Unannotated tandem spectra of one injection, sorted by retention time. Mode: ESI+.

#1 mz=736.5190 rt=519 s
strong (>30%): 184.0728 556.4539 557.4598
medium (5-30%): 137.0596 154.0873 172.0960 190.1058 520.4371 538.4463 539.4482 558.4627 574.4670 575.4659 736.5247
weak (<5%): 89.0584 136.0724 141.0909 142.0868 149.0558 155.0717 155.0876 185.0744 325.1955 384.3825 435.2305 481.2661 508.4308 717.5046 733.4549 733.5089 734.5616

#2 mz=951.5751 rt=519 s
strong (>30%): 951.5709
medium (5-30%): 601.3113
weak (<5%): 83.0484 104.1083 111.1225 125.0356 163.0746 195.0300 254.1364 308.6807 369.2191 370.1973 413.4320 420.3140 425.3346 458.0996 498.2780 498.3049 503.2966 532.3565 539.4390 541.2971 552.8354 603.2575 607.2968 609.3329 617.3991 624.8815 631.9873 666.9987 697.3830 831.6601 850.4885 918.5187 948.6495 949.6275

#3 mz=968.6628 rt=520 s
strong (>30%): 951.6465 952.6368
medium (5-30%): 117.0901 149.0583 175.0944 221.1444 229.2165 273.2391 327.1876 459.2693 601.3028 602.3191 953.6393 966.6900
weak (<5%): 133.0812 134.0902 297.1637 309.1843 361.1844 363.1345 371.2129 385.4571 429.3873 452.3185 479.2526 503.3036 507.3649 547.3183 566.2809 582.2587 668.6638 780.8493 908.4802 952.5214 965.6381 966.6487

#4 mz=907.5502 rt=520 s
strong (>30%): 601.3076 907.5508
medium (5-30%): 602.3094 603.3156
weak (<5%): 89.0615 125.0961 130.0726 164.9222 178.0990 255.8094 310.2785 368.2566 387.3127 393.2611 410.2169 415.2571 419.3091 443.2993 445.2241 465.2805 481.2968 499.3783 527.2546 537.1286 563.3557 592.3425 606.3030 607.3285 609.3182 613.3545 648.7883 689.5745 779.4118 905.5267 905.5839 905.6213

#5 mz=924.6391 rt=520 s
strong (>30%): 922.0098 923.0114
medium (5-30%): 907.6138 908.6116
weak (<5%): 229.2155 601.3082 921.6214

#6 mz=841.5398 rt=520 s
strong (>30%): 841.5343
medium (5-30%): 184.0722 210.1185 261.1345 367.2101 383.2778 445.3061 515.3532 533.3615 601.3059 602.3265 821.5707 838.5339 839.5652
weak (<5%): 95.0844 119.0875 190.1110 276.1100 281.2188 283.1518 301.0478 305.9864 319.1597 381.2956 394.2427 409.3424 410.3401 411.3783 427.3130 435.3011 541.2808 577.3773 583.3025 599.4456 822.5557 839.9042

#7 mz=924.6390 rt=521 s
strong (>30%): 922.0090
medium (5-30%): 907.6061 908.6108 923.0126
weak (<5%): 141.1644 273.2412 601.3120 909.6177 921.6171

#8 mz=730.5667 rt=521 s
strong (>30%): 184.0745
medium (5-30%): 117.0914 131.0793 133.0865 134.0936 139.0732 141.1613 149.0572 151.0929 152.0798 163.0668 173.0172 177.1086 211.2405 219.1300 223.0880 227.1304 229.1964 255.2743 271.1119 283.2718 309.1930 313.2685 327.2083 397.2214 468.2524 512.2823 556.4465 601.3188 614.4114 681.3842 727.4538 727.4854 728.4368 728.5428 730.5641

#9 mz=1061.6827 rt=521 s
strong (>30%): 601.3083 602.3151
medium (5-30%): 617.3053 1061.6781
weak (<5%): 99.0828 161.1199 169.0957 191.0715 266.1742 399.2439 408.2354 483.3690 485.3285 548.3242 561.3937 567.2998 579.3170 589.3073 603.3203 613.4039 679.4011 729.5493 748.3552 831.3683 896.4134 1040.6846 1041.6967 1042.7189 1057.5994 1057.6669 1058.7791 1059.8239

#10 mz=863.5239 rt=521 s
strong (>30%): 863.5224
medium (5-30%): 133.0857
weak (<5%): 149.0770 155.0829 166.1004 177.0522 184.0721 196.1191 209.0945 213.1319 229.0924 239.1099 240.9452 279.1793 294.2439 295.0743 332.8621 395.2162 421.8453 479.2594 481.2121 488.2288 521.3398 537.3585 542.8290 555.2651 562.3167 586.2675 587.4787 601.3108 744.4815 760.5785 859.4127 859.5986 861.5018 861.5742

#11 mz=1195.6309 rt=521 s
strong (>30%): 601.3077 617.3046 618.3091
medium (5-30%): 602.3138
weak (<5%): 105.0685 225.0363 291.2009 349.2687 357.2337 406.8159 467.2317 568.3523 574.5746 579.3298 581.3333 595.3010 596.3163 597.3239 602.4013 603.3124 613.4027 615.4367 617.9141 618.4302 619.3245 619.4299 620.3242 628.8018 689.1838 774.3238 845.4407 866.4892 896.3817 994.1955 1111.6493 1193.6788

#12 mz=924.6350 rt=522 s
strong (>30%): 922.0091
medium (5-30%): 907.6072 908.6159 923.0066
weak (<5%): 229.2144 909.6222

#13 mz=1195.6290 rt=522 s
strong (>30%): 601.3100 617.3014 618.3046
medium (5-30%): 595.3160 602.3101 866.6304 1193.7567
weak (<5%): 115.0791 132.0496 151.0972 223.1325 240.2518 277.2113 305.1411 315.1223 500.2667 545.5017 547.7641 579.3281 601.3710 614.7654 616.4230 616.9868 619.3109 619.3633 621.3892 639.8128 644.6418 715.2317 731.4457 737.0134 746.2475 808.4557 854.4550 897.3688 960.5093

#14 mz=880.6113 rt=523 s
strong (>30%): 863.5820 864.5894 877.5888 878.5832
medium (5-30%): 109.0994 135.1053 141.1650 184.0748 219.1214 229.2144 291.2278 301.1043 302.1115 341.2558 417.3418 427.3515 433.1959 499.2507 503.2917 547.3138 548.3297 555.3596 573.3323 601.3027 865.5829 877.5172
weak (<5%): 221.1455 332.2333 360.1194 441.3044 445.2843 459.2647 525.3753 537.3004 601.4333 825.5417

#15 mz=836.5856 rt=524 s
strong (>30%): 819.5572 820.5551 833.5595 834.5581
medium (5-30%): 126.0529 131.0724 133.0914 169.0244 177.1125 179.1068 179.1373 180.1889 184.0666 185.1866 193.1877 205.1447 210.1190 221.1384 251.2311 273.2359 283.1791 302.1062 307.1121 337.1073 365.1335 415.2435 425.2707 441.2631 447.3036 601.3169 820.4802 822.5620 833.4736 834.4519
weak (<5%): 262.8839 311.1887

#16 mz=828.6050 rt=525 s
strong (>30%): 309.2775 310.2820
medium (5-30%): 87.0484 89.0578 97.0669 111.0881 131.0726 149.0629 184.0729 184.1250 185.0752 196.1360 232.1641 249.1331 257.1492 276.1581 299.3273 313.2685 349.1594 353.3046 364.3647 429.2255 509.3759 515.2817 521.3271 627.3760 628.3148 641.4562 658.3655 782.9219 824.5766 825.5397 825.6722 826.4371 828.6018
weak (<5%): 640.3364

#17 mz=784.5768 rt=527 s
strong (>30%): 184.0725 309.2763
medium (5-30%): 185.0754 310.2791
weak (<5%): 133.0866 177.1159 311.2838 353.3089 354.3120 599.5120 723.4833 767.5494 782.5620 784.5729

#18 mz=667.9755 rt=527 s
strong (>30%): 117.0909 175.1306 215.1414 233.1735 291.2165 325.1974 365.1372 665.4435
medium (5-30%): 81.0587 115.0804 139.0858 149.0590 157.1172 176.1361 177.1112 186.1240 283.2656 292.2254 326.2064 331.2077 332.2067 349.2607 363.0811 366.1381 369.2218 387.2340 389.2604 390.2546 447.2944 505.3350 551.3223 563.3785 621.4175 653.5006 664.4568 666.4241

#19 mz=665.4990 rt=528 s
strong (>30%): 117.0915 175.1317 233.1724 365.1327
medium (5-30%): 115.0763 118.0965 157.1231 164.9191 176.1397 180.9909 184.1065 186.1222 206.1429 234.1768 251.1815 274.2246 291.2200 313.1993 325.2007 331.2135 366.1386 367.2682 389.2574 407.2952 421.3456 447.2739 455.2709 465.3591 505.3307 506.3364 561.3641 563.3848 603.4055 649.6413 662.4716 663.4409

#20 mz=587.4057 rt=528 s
strong (>30%): 587.4125
medium (5-30%): 123.1151 245.0463 245.1147 279.1853 379.2044 585.4159
weak (<5%): 95.0360 95.1051 111.0839 112.0834 115.0355 119.0851 154.0811 157.1015 169.0262 172.0941 177.1288 189.1464 203.1306 207.0495 208.9878 209.1186 213.0462 239.0888 259.1803 285.2490 287.2225 317.1896 323.1603 386.1485 437.5195 445.2886 453.3264 584.5779 585.4750

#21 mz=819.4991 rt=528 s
strong (>30%): 819.4944
medium (5-30%): 184.0732
weak (<5%): 86.0983 111.1182 113.0584 114.0972 125.0924 165.1268 168.0634 177.1154 185.0760 191.1408 196.1468 215.1987 216.9214 221.1399 227.1283 287.1625 315.2897 321.2069 328.8506 345.2054 395.0307 421.2432 479.4435 491.3092 502.3128 509.2312 551.3067 604.5432 613.4088 636.5242 805.5735 816.5176 817.4972 817.5665

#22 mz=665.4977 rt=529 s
strong (>30%): 117.0907 175.1319 233.1732 389.2530
medium (5-30%): 83.0862 149.0591 157.1243 186.1231 215.1380 215.1679 216.1693 291.2204 302.2075 309.2751 313.1943 325.1966 331.2194 349.2610 365.1307 371.2399 381.1481 407.3015 425.3141 447.2939 448.3084 487.3336 505.3417 561.3724 563.3528 564.3770 621.4167 623.4280 657.4882 661.4631 663.3386 663.4480

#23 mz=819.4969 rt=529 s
strong (>30%): 819.4966
medium (5-30%): 184.0736 817.5515
weak (<5%): 117.0891 119.0456 125.0003 141.1650 207.0956 219.0691 219.2066 257.0673 259.8273 283.1774 293.1525 293.2140 294.2427 340.6931 353.3282 371.3281 391.2872 402.0830 423.3036 443.2131 460.2738 471.2827 477.2882 487.3663 547.2941 561.4424 635.3650 658.5903 763.5326 815.5438 816.0000 817.4500 817.4885

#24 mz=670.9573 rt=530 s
strong (>30%): 670.9537
medium (5-30%): 117.0913 157.0980 157.1190 175.1302 186.1254 215.1431 233.1801 273.1883 283.2615 284.2651 291.2123 331.2056 353.2254 365.1306 371.2359 389.2558 447.2880 448.3039 505.3359 563.3837 564.3785 601.3058 621.4131 659.4681 668.4271 668.5016
weak (<5%): 213.1434 216.1415 221.1359 327.2005 332.2164 401.2992 429.2915 551.3718 653.4399

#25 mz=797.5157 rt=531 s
strong (>30%): 184.0729 797.5149
medium (5-30%): 185.0743 221.1378 445.3141 455.1578 795.5489
weak (<5%): 89.0607 109.0960 133.0909 153.0873 162.1216 169.1080 175.1518 257.0761 293.2103 309.2390 318.2061 321.1807 323.0876 331.1592 337.1006 345.1754 367.1122 411.1376 412.1934 472.3399 489.3464 557.2999 557.3810 651.3117 736.5210 737.4320 776.5352 777.5379 795.4872

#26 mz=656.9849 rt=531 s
strong (>30%): 117.0893 175.1306 233.1729 291.2262 309.2804 349.2434 447.2907 465.3351 523.3746 643.4532 655.4280
medium (5-30%): 108.0835 127.0749 157.1160 167.0802 177.1625 191.1544 215.1636 235.1771 277.1434 303.2351 313.1946 323.2202 331.1991 368.3005 435.3733 445.2757 487.3158 503.3028 505.3440 565.3674 594.4590 621.4141 641.4670 653.4482 655.4816

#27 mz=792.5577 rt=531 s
strong (>30%): 184.0724 775.5257 789.5334
medium (5-30%): 85.1017 86.0924 133.0848 135.1021 141.1617 161.1124 177.1120 185.1883 186.0765 199.1278 213.0482 215.0902 221.1343 231.0645 273.2415 274.2431 337.1040 363.1404 365.1429 371.2204 415.2531 459.2806 461.2162 474.3158 503.2971 734.5270 735.5249 776.5352 777.5341 788.6226 789.4650 789.6257 790.5393

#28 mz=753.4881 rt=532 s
strong (>30%): 753.4893
medium (5-30%): 184.0730 323.0858 445.3085 732.5156
weak (<5%): 124.0849 207.1779 229.1933 276.2353 288.1997 311.2906 321.2427 327.1223 337.1062 339.2443 367.1073 401.2860 402.2869 437.3182 439.4517 446.3072 463.2487 476.3263 490.3433 505.3417 506.2455 549.3782 551.3091 597.3024 665.5308 697.4640 713.3519 750.4554 751.3765 751.4921 751.5598

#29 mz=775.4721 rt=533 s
strong (>30%): 184.0728 775.4695
medium (5-30%): 185.0780 773.4833
weak (<5%): 169.1592 266.2495 277.2051 297.2726 341.3208 365.1361 407.1965 578.5082 615.4509 772.4625 772.6434 773.6194

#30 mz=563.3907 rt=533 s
strong (>30%): 165.0883 207.0988 207.1351 251.1260
medium (5-30%): 124.0494 208.1063 208.1382 215.1306 249.1438 259.1357 263.1638 267.1605 319.2204 363.1752 435.2065 515.3485 559.3821 560.4187 561.4066
weak (<5%): 123.1144 125.0004 163.1435 185.1165 191.0741 197.1094 199.1350 205.1275 225.1754 235.1293 265.1383 283.1494 295.2329 342.1113 533.3543 560.3813 561.3056

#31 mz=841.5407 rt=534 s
strong (>30%): 841.5397
medium (5-30%): 184.0737 820.5570
weak (<5%): 85.1032 102.0892 131.0719 146.9821 161.1154 163.1070 178.1365 199.1359 210.1280 227.1237 231.0603 237.1300 239.1703 275.2423 323.0813 340.2527 367.1002 375.1841 387.2286 401.2805 421.3251 477.3438 482.3564 489.3406 514.3242 529.3265 680.4216 703.5323 782.5804 821.5560 839.4221 839.5172 839.5690

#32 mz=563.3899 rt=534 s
strong (>30%): 207.1356
medium (5-30%): 124.0501 161.1346 165.0879 207.0976 208.1065 208.1414 235.1326 249.1448 251.1235 265.0674 267.1546 337.2243 561.3046 561.3632 561.4133
weak (<5%): 100.0483 113.0583 140.0665 146.0115 159.1214 165.1231 166.0938 181.1516 209.1510 215.1295 233.1176 237.1458 239.0539 247.0221 250.1483 252.1265 281.1361 309.2786 407.2732 560.4100

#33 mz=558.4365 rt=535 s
strong (>30%): 127.1133 209.1525 227.1643 301.2114
medium (5-30%): 109.0995 119.0867 123.0819 125.0939 128.1163 137.0923 139.1093 149.0602 150.1336 151.1127 169.1207 173.1350 191.1438 210.1526 261.1462 302.2064 347.2560 519.3095 556.4102
weak (<5%): 85.1015 99.0825 106.0780 107.0899 176.0920 189.0553 223.0684 228.1633 321.2395 505.2771 513.3492 520.3163 556.3344

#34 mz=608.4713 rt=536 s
strong (>30%): 309.2784
medium (5-30%): 310.2804
weak (<5%): 211.0962 311.2889 553.2618 606.4766

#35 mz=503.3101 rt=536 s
strong (>30%): 186.9777 213.1111 243.0398 373.1742 429.2333 430.2360 503.3056
medium (5-30%): 98.1072 105.0307 107.0887 111.0830 119.0841 126.0581 143.0883 146.0192 177.0300 183.0469 191.1917 202.1406 204.0766 238.1463 243.1564 245.0494 247.0829 299.1049 309.2708 313.2722 314.2751 328.2380 329.1822 333.1862 355.1598 356.1668 374.1719 483.3502 501.3814

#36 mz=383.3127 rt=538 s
strong (>30%): 383.3089
medium (5-30%): 79.0542 107.0855 119.0860 123.1196 133.0646 151.0704 185.1338 187.1442 200.1527 214.2501 242.1007 298.1650 322.2609 340.0993 354.1422 363.2692

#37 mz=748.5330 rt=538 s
strong (>30%): 184.0730
medium (5-30%): 185.0740 731.5053 732.5074 745.4428 746.5317
weak (<5%): 124.9993 133.0882 177.1095 183.2101 221.1394 231.0621 255.1723 273.2432 345.1308 365.1344 366.1388 416.2458 421.3516 459.2648 503.2975 547.3346 568.4478 591.3517 592.3536 733.5267 745.5141 746.4598 746.5904

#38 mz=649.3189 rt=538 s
strong (>30%): 309.2762 337.1038 649.3126
medium (5-30%): 82.0549 133.1012 150.1307 191.0917 195.0360 239.0176 249.0060 261.1806 267.0111 274.2549 285.0190 286.0313 293.2157 301.2074 303.1895 310.2819 313.0096 314.0230 331.0263 387.0926 401.1928 488.3788 533.3276 539.2107 541.2184 549.2681 593.2507 595.2924 630.3835 646.4034 647.3087 647.3593 647.4622

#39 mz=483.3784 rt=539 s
strong (>30%): 481.3485 483.3760
medium (5-30%): 83.0525 99.0412 137.1330 143.0877
weak (<5%): 92.0563 111.0445 146.1035 147.1121 153.0928 161.1112 161.1350 169.0439 176.0637 180.0089 184.0741 203.1942 217.1567 219.2089 225.1621 251.1423 257.9973 265.1957 285.0580 286.2556 310.2001 313.2969 321.2749 328.2097 334.3297 352.2239 384.3246 392.3472 395.2769 423.3266

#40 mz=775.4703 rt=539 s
strong (>30%): 184.0725 775.4693
medium (5-30%): 185.0768 195.0038 773.5422
weak (<5%): 120.0842 133.0832 164.9162 169.0254 173.0915 178.1180 179.0940 183.2096 186.0782 203.0511 278.2426 281.1455 337.1088 369.0175 377.3061 379.1026 395.3524 421.2883 422.3037 433.3318 499.2503 591.3445 612.5288 660.3745 705.4362 771.4755 772.4659 772.6213 773.3935 773.4730 773.6221

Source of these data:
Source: Homo sapiens
Instrument: maXis
Study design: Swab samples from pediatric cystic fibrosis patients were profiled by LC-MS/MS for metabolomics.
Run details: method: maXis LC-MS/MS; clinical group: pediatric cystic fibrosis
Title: Pediatric CF samples
Accession: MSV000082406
